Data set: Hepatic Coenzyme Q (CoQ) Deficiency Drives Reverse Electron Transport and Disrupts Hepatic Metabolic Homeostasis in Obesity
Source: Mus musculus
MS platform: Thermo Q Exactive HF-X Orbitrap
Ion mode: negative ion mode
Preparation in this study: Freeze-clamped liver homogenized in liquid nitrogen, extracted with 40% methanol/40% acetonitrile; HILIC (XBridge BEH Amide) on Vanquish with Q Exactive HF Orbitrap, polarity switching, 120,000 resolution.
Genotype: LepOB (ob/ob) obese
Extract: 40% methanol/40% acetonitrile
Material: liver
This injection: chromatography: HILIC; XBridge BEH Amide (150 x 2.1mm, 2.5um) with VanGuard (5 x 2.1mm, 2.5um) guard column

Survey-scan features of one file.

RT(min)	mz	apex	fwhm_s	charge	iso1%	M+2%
3.27	246.981	1.4e5	36	-	-	-
3.27	114.920	1.1e5	34	-	-	-
3.27	132.982	7.9e4	27	-	-	-
3.27	238.757	7.5e4	30	-	-	-
3.27	181.917	6.5e4	15	-	-	-
3.27	116.918	5.4e4	33	-	-	-
3.27	273.886	5.3e4	52	-	-	-
3.27	162.042	4.6e4	7	-	-	-
3.27	254.961	4.2e4	36	-	-	-
3.27	251.838	3.8e4	33	-	-	-
3.27	410.987	3.8e4	78	-	-	-
3.27	332.982	3.7e4	38	-	-	-
3.27	334.658	2.0e4	16	-	-	-
3.27	272.891	2.0e4	18	-	-	-
3.27	218.922	1.7e4	22	-	-	-
3.30	256.996	1.6e5	39	1	9	-
3.30	267.073	1.5e5	7	-	-	-
3.30	143.021	1.2e5	76	-	-	-
3.30	176.984	1.1e5	38	-	-	-
3.30	160.908	1.0e5	37	-	-	-
3.30	105.955	8.1e4	43	-	-	-
3.30	182.922	5.4e4	17	-	-	-
3.30	216.924	3.7e4	26	-	-	-
3.30	486.974	3.2e4	73	-	-	-
3.30	428.932	2.6e4	27	-	-	-
3.30	94.975	2.4e4	32	-	-	-
3.30	224.993	1.7e4	79	-	-	-
3.32	381.009	1.6e5	83	1	14	-
3.32	103.957	1.6e5	38	-	-	-
3.32	76.970	1.5e5	12	-	-	-
3.32	149.945	1.3e5	41	-	-	-
3.32	136.967	9.8e4	79	-	-	-
3.32	280.957	4.7e4	31	-	-	-
3.32	80.965	3.1e4	5	-	-	-
3.32	144.976	2.7e4	27	-	-	-
3.32	192.879	2.3e4	13	-	-	-
3.32	270.893	1.7e4	20	-	-	-
3.34	111.009	6.2e4	40	-	-	-
3.34	421.002	6.1e4	31	-	-	-
3.34	463.012	5.8e4	48	-	-	-
